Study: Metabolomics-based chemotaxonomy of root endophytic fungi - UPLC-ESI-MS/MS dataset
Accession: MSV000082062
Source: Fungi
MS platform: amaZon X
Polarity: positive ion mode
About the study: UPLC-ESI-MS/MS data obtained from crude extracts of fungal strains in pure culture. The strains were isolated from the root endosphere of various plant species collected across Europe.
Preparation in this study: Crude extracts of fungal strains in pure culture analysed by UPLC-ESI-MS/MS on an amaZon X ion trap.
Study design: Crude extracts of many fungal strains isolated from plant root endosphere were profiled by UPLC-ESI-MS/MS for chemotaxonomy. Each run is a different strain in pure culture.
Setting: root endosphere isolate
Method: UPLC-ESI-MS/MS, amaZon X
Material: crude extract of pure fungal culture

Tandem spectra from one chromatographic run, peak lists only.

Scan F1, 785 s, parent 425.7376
(255.1394,411)  (283.1564,749)  (299.1005,209)  (301.1548,271)  (379.2650,426)  (381.2590,219)  (397.2619,313)  (407.2703,999)  (408.2873,245)  (409.2619,213).

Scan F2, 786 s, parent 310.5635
(121.1594,95)  (135.1108,107)  (149.0897,134)  (163.1055,117)  (177.2087,69)  (219.1869,67)  (275.2443,938)  (276.2458,193)  (293.2545,999)  (294.2598,195).

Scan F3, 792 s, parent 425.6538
(255.0949,402)  (283.1208,699)  (301.1374,244)  (379.2451,312)  (381.2105,342)  (397.2102,213)  (406.3197,263)  (407.2522,999)  (408.2711,469)  (409.2557,705).

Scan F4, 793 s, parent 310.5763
(121.1629,111)  (135.0949,158)  (163.1765,142)  (177.1531,108)  (191.2003,105)  (205.1715,153)  (275.2381,873)  (276.2006,166)  (293.2432,999)  (294.2473,190).

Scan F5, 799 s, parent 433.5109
(170.9590,369)  (290.1469,348)  (294.1468,249)  (302.1840,999)  (304.2091,245)  (311.2099,250)  (330.3658,302)  (353.1164,443)  (376.3343,279)  (415.0846,788).

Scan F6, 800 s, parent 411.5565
(191.0677,80)  (229.1151,100)  (241.1592,76)  (269.1639,316)  (285.1657,99)  (287.1613,70)  (341.3076,54)  (353.2503,999)  (354.2335,241)  (393.2780,161).

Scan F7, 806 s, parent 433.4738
(175.0843,396)  (199.1464,202)  (302.2535,811)  (303.1995,724)  (391.1469,290)  (395.3077,439)  (397.2720,187)  (413.4229,814)  (414.3407,999)  (415.2077,420).

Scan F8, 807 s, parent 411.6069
(229.1555,115)  (269.1626,349)  (271.1005,66)  (285.1715,177)  (287.1438,118)  (341.2190,85)  (353.2235,999)  (354.1800,285)  (393.2787,200)  (395.3088,116).

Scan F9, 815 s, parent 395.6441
(251.1878,326)  (268.1581,339)  (269.1552,539)  (293.2084,443)  (307.2067,235)  (311.2135,999)  (312.1911,229)  (325.2119,179)  (377.2833,870)  (378.2806,243).

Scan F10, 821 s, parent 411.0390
(189.0744,164)  (269.1210,168)  (283.1270,202)  (284.1634,145)  (285.1469,999)  (286.1638,192)  (339.2108,263)  (353.2697,154)  (391.2921,206)  (393.2539,178).

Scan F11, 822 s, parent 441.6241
(189.0647,145)  (213.1535,219)  (227.2071,152)  (245.2521,170)  (338.2340,161)  (345.2018,228)  (422.2049,426)  (423.2762,999)  (424.3548,796)  (425.3069,176).

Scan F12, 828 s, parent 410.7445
(269.1266,171)  (283.1421,223)  (284.1135,220)  (285.1153,999)  (286.1394,301)  (339.1946,322)  (353.2353,213)  (391.2781,205)  (392.2319,199)  (393.2556,302).

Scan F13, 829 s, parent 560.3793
(348.2285,180)  (381.2831,214)  (383.3117,191)  (391.2460,272)  (401.2553,257)  (409.2889,401)  (427.2834,999)  (428.2441,306)  (542.2988,828)  (543.3123,274).

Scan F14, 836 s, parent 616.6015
(318.2070,999)  (319.2360,476)  (320.2049,839)  (321.2324,137)  (334.1733,422)  (335.1218,117)  (336.2060,500)  (597.3335,96)  (598.4481,127)  (600.2484,62).

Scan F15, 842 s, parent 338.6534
(135.1238,112)  (149.1607,86)  (163.1525,101)  (177.1758,108)  (191.1859,91)  (219.1826,85)  (303.2818,903)  (304.3058,226)  (321.3010,999)  (322.3088,246).

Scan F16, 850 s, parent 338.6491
(149.1526,109)  (163.1089,68)  (191.1915,62)  (205.1561,65)  (240.1476,63)  (268.1684,73)  (303.2731,999)  (304.2400,226)  (321.2828,877)  (322.2816,189).

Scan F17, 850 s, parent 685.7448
(266.9821,412)  (273.1165,784)  (388.3114,421)  (617.4464,378)  (640.3079,571)  (665.1158,375)  (665.3082,391)  (666.4189,999)  (667.2719,331)  (681.2990,979).

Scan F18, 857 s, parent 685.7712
(249.1156,386)  (330.0842,395)  (407.2693,484)  (481.3343,505)  (505.7109,447)  (522.3643,599)  (649.2702,661)  (650.3365,498)  (651.2636,999)  (676.3038,460).

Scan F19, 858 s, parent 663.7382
(495.2630,243)  (496.2786,172)  (551.3168,793)  (552.2837,355)  (607.3519,999)  (608.3147,230).

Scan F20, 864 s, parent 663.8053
(271.0553,88)  (495.2425,310)  (496.2366,143)  (549.3083,74)  (551.2969,801)  (552.2524,321)  (553.2402,56)  (593.3673,217)  (607.2852,999)  (608.3264,327).

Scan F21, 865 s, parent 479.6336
(197.0385,999)  (256.9826,152)  (311.1454,196)  (355.1558,210)  (428.4500,183)  (435.2557,146)  (460.2520,195)  (461.2856,326)  (462.3688,243)  (463.2937,316).

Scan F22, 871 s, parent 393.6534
(173.0642,421)  (213.0954,381)  (227.1402,679)  (241.1211,581)  (251.1623,550)  (267.1130,853)  (269.1572,474)  (295.1436,424)  (309.1734,999)  (335.2197,404).

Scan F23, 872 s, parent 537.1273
(197.1187,165)  (213.0300,112)  (233.0381,46)  (255.1176,999)  (256.1342,102)  (257.0396,137)  (374.2809,67)  (433.3296,101)  (491.3539,75).

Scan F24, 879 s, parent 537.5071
(197.0625,166)  (213.1066,96)  (253.0923,42)  (255.1095,999)  (256.1310,122)  (257.0483,67)  (296.2110,48).

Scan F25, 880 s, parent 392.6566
(173.0794,340)  (225.1152,73)  (237.1111,65)  (251.0976,81)  (265.1064,999)  (266.1324,739)  (267.1400,418)  (268.1505,65)  (307.1860,132)  (373.2478,70).

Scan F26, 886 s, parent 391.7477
(149.0169,432)  (173.0558,453)  (199.0973,113)  (237.0900,89)  (265.1164,999)  (266.1117,687)  (267.1230,509)  (268.1289,98)  (279.1052,161)  (295.1145,122).

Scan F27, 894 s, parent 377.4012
(183.1253,133)  (251.1374,477)  (252.1671,133)  (253.1541,229)  (269.1714,103)  (283.2072,120)  (293.2057,999)  (294.1916,195)  (297.2486,170)  (307.2327,164).

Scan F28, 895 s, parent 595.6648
(213.0451,64)  (255.0983,280)  (271.1015,168)  (313.1490,999)  (314.1370,132)  (315.1385,50).

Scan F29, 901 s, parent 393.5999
(199.0752,69)  (211.0651,96)  (251.1276,73)  (267.1751,199)  (268.1595,999)  (269.1396,332)  (270.1262,73)  (283.2007,53)  (335.2673,152)  (375.3076,48).

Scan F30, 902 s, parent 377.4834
(183.1315,140)  (213.0963,93)  (227.1895,95)  (251.1416,401)  (253.1657,241)  (283.1755,141)  (293.1693,999)  (294.1927,195)  (297.2190,114)  (307.1836,222).

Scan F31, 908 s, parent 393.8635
(134.1116,893)  (211.0603,92)  (213.1041,66)  (267.0923,194)  (268.1255,999)  (269.1405,314)  (283.1996,64)  (322.2697,177)  (323.2032,323)  (335.2101,156).

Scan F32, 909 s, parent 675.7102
(263.0873,165)  (336.0854,53)  (419.1204,646)  (420.1715,242)  (541.3192,999)  (542.2928,191)  (543.3516,124)  (563.2328,48)  (655.4299,56)  (671.4461,47).

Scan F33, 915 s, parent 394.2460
(134.1194,632)  (213.1206,143)  (267.1347,245)  (268.1441,999)  (269.1274,372)  (322.2411,309)  (323.2214,287)  (335.2608,134)  (337.2201,392)  (377.3184,102).

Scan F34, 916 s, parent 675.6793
(263.0603,121)  (336.1569,93)  (337.1992,130)  (350.1246,144)  (419.0765,329)  (420.1255,182)  (541.3521,999)  (542.2397,317)  (563.2867,189)  (657.3661,260).

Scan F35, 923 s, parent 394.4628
(134.0818,763)  (173.0957,286)  (211.0971,336)  (241.1167,264)  (267.1086,244)  (268.1135,999)  (269.1513,632)  (323.2250,281)  (337.2354,387)  (377.2548,374).

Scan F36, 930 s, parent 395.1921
(134.1325,114)  (268.1160,191)  (269.1752,999)  (271.1525,129)  (293.1735,120)  (311.2251,247)  (312.2871,104)  (325.2989,104)  (377.2801,244)  (378.2639,105).

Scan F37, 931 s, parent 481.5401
(325.2078,122)  (355.1925,999)  (356.1776,212)  (453.2931,44).

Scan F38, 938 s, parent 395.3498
(134.1103,588)  (251.1374,176)  (268.1416,832)  (269.1434,999)  (282.2083,210)  (311.2060,447)  (323.2073,301)  (337.2481,200)  (375.2712,216)  (377.2923,609).

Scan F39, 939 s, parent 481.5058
(283.0883,245)  (311.0768,51)  (325.1819,251)  (355.1835,999)  (356.1727,233)  (453.2833,98)  (463.0802,61)  (463.2895,85)  (464.3484,109)  (465.2020,85).

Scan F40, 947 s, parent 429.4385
(172.1780,253)  (309.2596,597)  (310.2327,328)  (311.3199,999)  (312.2636,289)  (362.8128,209)  (383.1739,278)  (409.2665,347)  (410.3655,864)  (411.3244,440).

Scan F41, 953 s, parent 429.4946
(226.9654,171)  (261.1207,116)  (309.2111,999)  (310.2393,205)  (311.2865,978)  (312.3449,171)  (362.8439,109)  (410.3286,415)  (411.2751,325)  (412.2732,106).

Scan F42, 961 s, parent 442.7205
(186.1271,999)  (187.1997,135)  (261.0420,65)  (282.2460,117)  (300.2528,275)  (301.2104,49)  (424.3778,122)  (425.3990,42).

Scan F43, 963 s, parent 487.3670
(240.2895,239)  (266.0218,157)  (271.1407,206)  (305.1073,999)  (315.1694,285)  (373.1937,161)  (420.6845,209)  (440.0940,160)  (469.3004,378)  (471.3405,198).

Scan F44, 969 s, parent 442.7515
(186.1542,999)  (187.1397,123)  (282.2511,141)  (283.2568,47)  (300.2466,266)  (424.3686,170).

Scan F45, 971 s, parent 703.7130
(263.0618,186)  (352.7099,105)  (419.1623,752)  (566.7086,149)  (569.3351,999)  (570.3339,292)  (635.5535,201)  (669.2863,128)  (685.4579,269)  (687.5328,116).

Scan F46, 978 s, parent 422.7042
(134.1062,164)  (148.1293,125)  (322.2058,99)  (336.2385,999)  (337.2394,322)  (350.2715,126)  (351.2647,68).

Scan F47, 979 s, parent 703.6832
(272.9296,538)  (350.1494,847)  (420.1474,559)  (439.2094,843)  (513.1157,574)  (569.2696,999)  (633.9679,638)  (684.5363,751)  (685.3262,848)  (701.4679,572).

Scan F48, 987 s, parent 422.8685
(134.0624,48)  (148.1152,102)  (322.1802,99)  (336.2469,999)  (337.3046,243)  (338.3303,49)  (350.2401,72)  (351.2712,108)  (377.2029,43).

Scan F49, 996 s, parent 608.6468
(354.9738,999)  (467.2852,566)  (540.0502,531)  (545.2720,678)  (561.2910,579)  (563.1868,448)  (571.3951,771)  (577.3256,426)  (590.2662,681)  (592.3871,623).

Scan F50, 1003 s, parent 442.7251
(186.1790,999)  (187.1811,100)  (282.2737,98)  (300.2417,346)  (424.4474,99).

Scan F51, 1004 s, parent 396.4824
(199.0971,73)  (269.1320,147)  (284.2845,100)  (311.1133,189)  (326.1160,76)  (340.3236,999)  (341.3572,188)  (349.1286,77)  (377.3167,108)  (378.2092,68).

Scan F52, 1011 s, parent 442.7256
(186.1744,999)  (187.1868,138)  (282.2544,123)  (300.2753,311)  (301.3326,61)  (424.4174,110).

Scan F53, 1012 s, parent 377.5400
(223.1559,99)  (237.0714,108)  (251.1147,409)  (252.1351,106)  (253.1501,293)  (269.1304,95)  (293.1760,999)  (294.1280,201)  (297.2508,182)  (307.1313,127).

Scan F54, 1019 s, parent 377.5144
(157.0568,188)  (183.1266,282)  (194.9919,142)  (251.1751,432)  (253.1132,398)  (279.1049,161)  (293.1611,999)  (294.1329,185)  (307.2178,280)  (311.0791,288).

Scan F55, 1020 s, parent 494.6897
(171.0761,53)  (270.2832,999)  (271.2819,182)  (283.0463,94)  (299.3594,41)  (382.1021,51)  (387.3638,48)  (447.1018,59)  (475.2801,73)  (477.2581,40).

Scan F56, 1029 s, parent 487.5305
(305.0568,999)  (316.1448,376)  (352.7421,325)  (394.7412,271)  (420.6993,385)  (429.2570,293)  (441.1193,309)  (442.4651,328)  (445.2376,452)  (471.2750,328).

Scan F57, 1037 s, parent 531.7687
(195.0569,999)  (251.0877,454)  (276.3380,379)  (349.0989,566)  (359.2374,317)  (362.1875,245)  (362.7658,482)  (458.3272,300)  (514.3305,237)  (515.3979,307).

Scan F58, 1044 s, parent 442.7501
(186.1445,999)  (187.1881,115)  (282.2170,125)  (300.2425,349)  (301.2466,77)  (424.4036,172)  (425.3277,56).

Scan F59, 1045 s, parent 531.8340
(195.0359,999)  (251.0909,299)  (337.2776,170)  (349.1089,277)  (359.1080,149)  (362.7823,278)  (463.2481,96)  (512.3134,128)  (513.3995,120)  (515.3105,128).

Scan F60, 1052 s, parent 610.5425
(268.8972,149)  (269.9080,40)  (284.9432,66)  (355.0145,999)  (355.9626,255)  (357.0022,98).

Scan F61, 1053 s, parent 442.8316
(186.1839,999)  (187.1597,114)  (261.0742,47)  (282.2219,124)  (300.2587,385)  (301.2820,77)  (424.4554,150).

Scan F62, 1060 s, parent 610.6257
(268.9365,112)  (269.9437,47)  (283.2432,95)  (284.9051,57)  (355.0127,999)  (356.0169,234)  (357.0294,132).

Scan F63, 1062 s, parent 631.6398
(379.2286,602)  (464.5230,568)  (572.7250,626)  (573.3832,897)  (586.1992,859)  (587.3738,969)  (613.4767,759)  (614.5636,644)  (615.4264,999)  (623.8347,654).

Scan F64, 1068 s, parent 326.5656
(184.2065,85)  (184.8681,90)  (186.1906,999)  (187.1885,77)  (239.1530,71)  (263.2507,57)  (269.8660,47)  (293.3667,46)  (296.2728,59)  (299.7191,45).

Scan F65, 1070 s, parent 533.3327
(195.0219,763)  (251.0923,457)  (339.3421,313)  (471.2685,232)  (508.1781,212)  (510.6137,237)  (514.4077,202)  (515.3680,455)  (525.8033,205)  (531.3557,999).

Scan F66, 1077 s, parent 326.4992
(186.2010,999)  (189.1781,162)  (263.2232,199)  (301.6721,180)  (303.0305,126)  (303.7932,154)  (304.7770,182)  (308.3155,185)  (308.7741,130)  (309.2347,257).

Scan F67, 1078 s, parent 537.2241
(282.2402,999)  (300.2753,403)  (337.0899,335)  (490.9983,311)  (495.0836,400)  (499.2996,438)  (505.3273,371)  (506.1320,305)  (518.2360,323)  (520.5848,490).

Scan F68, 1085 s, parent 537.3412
(271.1035,383)  (282.2450,999)  (286.9975,371)  (368.8909,354)  (485.5217,273)  (496.9962,343)  (508.6894,666)  (513.7014,307)  (514.7311,368)  (520.5285,315).

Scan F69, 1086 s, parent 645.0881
(361.2636,175)  (374.9906,50)  (377.2408,55)  (515.0220,41)  (616.0560,47)  (623.3691,47)  (643.2545,999).

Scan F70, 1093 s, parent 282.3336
(109.1117,293)  (123.1149,150)  (135.0864,302)  (153.1197,134)  (163.1695,144)  (170.1024,164)  (245.0990,183)  (247.2029,999)  (263.1777,221)  (265.1714,921).

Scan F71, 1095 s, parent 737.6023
(456.3382,999)  (457.3313,440)  (474.3453,522)  (475.3747,224)  (480.3242,879)  (481.2744,381)  (498.3572,256)  (638.4636,337)  (708.4598,245)  (713.3687,169).

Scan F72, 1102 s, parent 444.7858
(345.8922,999)  (363.8398,309)  (364.9615,301)  (365.4467,465)  (365.8551,285)  (366.2926,235)  (366.7073,380)  (398.1908,211)  (398.8359,615)  (399.1711,658).

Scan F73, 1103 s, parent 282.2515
(109.1344,221)  (121.1265,113)  (135.1761,144)  (149.1093,223)  (163.1426,172)  (201.9788,126)  (247.1731,928)  (263.2455,173)  (265.1988,999)  (266.2021,170).

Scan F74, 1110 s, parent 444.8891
(310.0558,778)  (345.8693,457)  (364.8819,519)  (367.0847,680)  (368.9334,606)  (397.8204,511)  (398.0759,625)  (399.1777,999)  (434.2093,571)  (443.3499,566).

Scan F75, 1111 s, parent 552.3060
(359.8310,157)  (361.8535,999)  (388.7093,151)  (491.4305,215)  (493.2306,172)  (504.8408,188)  (512.8544,254)  (526.3978,180)  (534.1237,229)  (534.9098,168).

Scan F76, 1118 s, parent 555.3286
(362.9224,437)  (425.7718,475)  (455.1584,588)  (525.4751,509)  (525.9785,516)  (529.1569,496)  (529.4945,512)  (531.7646,531)  (537.1882,666)  (540.5219,999).

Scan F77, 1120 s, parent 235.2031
(147.0791,440)  (157.0661,783)  (159.0506,990)  (175.0607,999)  (176.0544,815)  (184.9948,514)  (189.0561,958)  (191.1000,763)  (203.0392,874)  (207.0697,824).

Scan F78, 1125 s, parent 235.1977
(147.0736,356)  (157.0614,573)  (159.0901,999)  (175.0603,946)  (176.0700,346)  (185.0861,499)  (189.0679,895)  (191.1568,581)  (201.9758,410)  (203.1165,761).

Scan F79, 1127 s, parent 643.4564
(343.1492,495)  (426.2401,475)  (496.9057,712)  (542.3344,390)  (545.0845,414)  (550.8939,741)  (552.9005,999)  (574.9301,616)  (607.3663,497)  (621.1447,337).

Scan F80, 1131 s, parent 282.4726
(123.0992,135)  (137.1481,104)  (149.1446,241)  (163.1053,99)  (165.1987,156)  (177.2177,113)  (247.2175,999)  (248.2433,135)  (265.1544,588)  (266.2881,248).

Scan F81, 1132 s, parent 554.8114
(320.2028,480)  (345.8428,498)  (361.8772,999)  (362.8068,587)  (368.4099,679)  (493.9675,453)  (506.2873,537)  (525.2645,482)  (526.8198,682)  (534.0303,697).

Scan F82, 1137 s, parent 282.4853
(111.1266,108)  (149.1395,263)  (163.1223,168)  (165.1677,74)  (177.1579,78)  (191.1591,144)  (247.2092,999)  (248.2187,93)  (265.1904,718)  (266.2621,158).

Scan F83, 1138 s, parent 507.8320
(395.1835,200)  (408.7076,322)  (429.2759,275)  (430.1585,196)  (460.8643,292)  (461.8864,199)  (471.8587,426)  (485.4268,195)  (489.1834,999)  (490.1695,278).

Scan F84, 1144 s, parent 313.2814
(109.0864,358)  (123.1541,505)  (227.1145,936)  (231.0035,583)  (253.0549,617)  (257.2744,555)  (267.1259,999)  (268.1633,480)  (277.1724,368)  (295.1638,719).

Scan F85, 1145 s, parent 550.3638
(203.8655,589)  (295.1078,351)  (361.8349,332)  (409.0533,520)  (493.1805,314)  (498.1783,424)  (516.8371,500)  (530.0219,362)  (531.9156,487)  (533.1487,999).

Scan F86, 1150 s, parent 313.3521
(109.1095,999)  (123.1532,295)  (125.0219,437)  (137.1646,443)  (239.1265,322)  (257.1403,494)  (267.1362,556)  (268.1721,541)  (277.2521,391)  (297.0239,301).

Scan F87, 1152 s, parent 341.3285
(109.1057,999)  (111.0919,452)  (136.0845,303)  (137.1654,353)  (247.0545,361)  (275.9886,342)  (277.0842,321)  (285.2199,605)  (312.8341,347)  (319.1450,603).

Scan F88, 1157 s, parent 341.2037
(123.1027,999)  (137.1284,709)  (181.1783,381)  (195.1292,849)  (265.2493,324)  (309.0530,692)  (322.0452,999)  (336.8346,639)  (337.8344,297)  (339.3361,301).

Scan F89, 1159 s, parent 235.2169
(131.1063,220)  (144.0209,263)  (156.9367,188)  (159.0956,442)  (175.0508,999)  (185.0797,143)  (189.0257,384)  (191.0271,702)  (207.0595,147)  (217.0096,302).
